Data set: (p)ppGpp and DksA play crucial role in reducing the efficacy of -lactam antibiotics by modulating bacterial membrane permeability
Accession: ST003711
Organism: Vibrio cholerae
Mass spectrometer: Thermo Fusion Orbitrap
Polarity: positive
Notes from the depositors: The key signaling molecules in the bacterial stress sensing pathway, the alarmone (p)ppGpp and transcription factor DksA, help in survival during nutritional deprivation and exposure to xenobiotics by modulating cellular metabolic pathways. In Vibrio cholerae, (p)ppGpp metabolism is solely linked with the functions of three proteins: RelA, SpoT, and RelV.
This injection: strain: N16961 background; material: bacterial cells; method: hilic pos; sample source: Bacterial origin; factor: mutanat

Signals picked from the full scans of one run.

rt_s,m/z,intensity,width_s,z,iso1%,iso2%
292,515.9933,1.7e4,21,-,-,-
292,323.0521,1.6e4,21,-,-,-
292,234.8997,1.5e4,25,-,-,-
292,500.0194,1.2e4,18,-,-,-
292,535.9961,1.0e4,20,-,-,-
292,464.8143,1.0e4,20,-,-,-
292,326.8369,9.3e3,25,-,-,-
292,348.8189,8.7e3,53,-,-,-
292,643.1027,8.6e3,12,-,-,-
292,471.9176,8.2e3,21,-,-,-
292,328.8342,7.5e3,21,-,-,-
292,109.0761,7.2e3,227,-,-,-
292,572.6140,7.0e3,25,-,-,-
292,468.8249,6.2e3,12,-,-,-
292,448.8403,5.9e3,12,-,-,-
292,710.5913,5.8e3,14,-,-,-
292,520.7757,4.8e3,12,-,-,-
294,395.9875,4.6e4,23,1,16,49
294,433.9434,3.5e4,23,1,22,61
294,342.1521,2.1e4,21,-,-,-
294,285.0962,1.8e4,21,-,-,-
294,764.5431,1.5e4,12,1,43,-
294,615.4040,1.4e4,20,-,-,-
294,567.1908,1.2e4,18,-,-,-
294,300.0938,1.1e4,20,-,-,-
294,547.8472,1.1e4,18,-,-,-
294,272.0990,1.0e4,18,-,-,-
294,417.9695,9.7e3,21,-,-,-
294,320.0392,9.6e3,20,-,-,-
294,649.8819,9.5e3,18,-,-,-
294,362.0089,9.5e3,18,-,-,-
294,283.0911,8.9e3,20,-,-,-
294,531.8733,7.7e3,21,-,-,-
294,736.5125,7.7e3,32,-,-,-
294,755.0093,7.3e3,12,-,-,-
294,679.0790,7.3e3,16,-,-,-
294,753.0118,6.7e3,14,-,-,-
294,453.9462,6.7e3,20,-,-,-
294,300.2017,6.6e3,122,-,-,-
294,183.0626,6.5e3,14,-,-,-
294,507.8760,6.5e3,16,-,-,-
294,721.8169,5.7e3,14,-,-,-
294,153.0538,5.6e3,16,-,-,-
294,263.2493,5.3e3,20,-,-,-
294,333.3347,5.1e3,23,-,-,-
294,819.3629,5.0e3,16,-,-,-
294,601.8114,4.9e3,12,-,-,-
296,244.1114,1.7e4,23,-,-,-
296,342.0867,1.7e4,11,-,-,-
296,166.1227,1.2e4,9,-,-,-
296,619.7826,1.1e4,23,-,-,-
296,192.1747,8.2e3,76,-,-,-
296,226.1802,7.5e3,57,-,-,-
296,233.1496,7.2e3,12,-,-,-
296,382.0108,6.4e3,18,-,-,-
296,509.8734,6.3e3,14,-,-,-
296,288.0939,6.2e3,18,-,-,-
296,617.7853,5.9e3,20,-,-,-
296,284.2948,5.9e3,68,-,-,-
296,282.2793,5.9e3,39,-,-,-
296,151.0965,5.4e3,105,-,-,-
296,677.7410,5.1e3,16,-,-,-
296,427.3783,4.8e3,16,-,-,-
298,247.0938,7.5e4,83,1,12,-
298,189.0870,4.0e4,9,-,-,-
298,175.0900,2.9e4,7,-,-,-
298,297.0582,2.4e4,179,-,-,-
298,211.0689,2.1e4,7,-,-,-
298,242.2843,1.9e4,103,-,-,-
298,116.0529,9.5e3,142,-,-,-
298,175.0017,6.6e3,23,-,-,-
298,531.4987,5.7e3,9,-,-,-
300,292.9937,1.7e4,27,-,-,-
300,366.9263,8.5e3,23,-,-,-
300,346.2226,8.5e3,32,-,-,-
300,525.2810,6.6e3,14,-,-,-
300,378.8513,6.6e3,11,-,-,-
300,90.0551,6.0e3,35,-,-,-
301,146.1176,1.2e4,18,-,-,-
301,282.2216,1.0e4,186,-,-,-
301,199.2057,7.3e3,30,-,-,-
301,553.3691,7.2e3,35,-,-,-
301,100.0758,5.0e3,18,-,-,-
303,243.1830,2.8e4,9,-,-,-
303,203.1390,1.2e4,9,-,-,-
303,440.8589,6.2e3,16,-,-,-
303,388.3424,5.1e3,20,-,-,-
303,271.8060,4.6e3,9,-,-,-
305,801.7399,1.6e4,20,-,-,-
305,803.7371,1.5e4,11,-,-,-
305,771.8611,1.4e4,9,-,-,-
305,778.8135,1.4e4,11,-,-,-
305,792.7901,1.3e4,14,-,-,-
305,859.5729,1.3e4,27,-,-,-
305,156.9840,1.3e4,29,-,-,-
305,759.8810,8.4e3,18,-,-,-
305,797.7463,8.2e3,41,-,-,-
305,839.6046,7.3e3,12,-,-,-
305,834.6490,6.5e3,21,-,-,-
305,844.6347,6.4e3,23,-,-,-
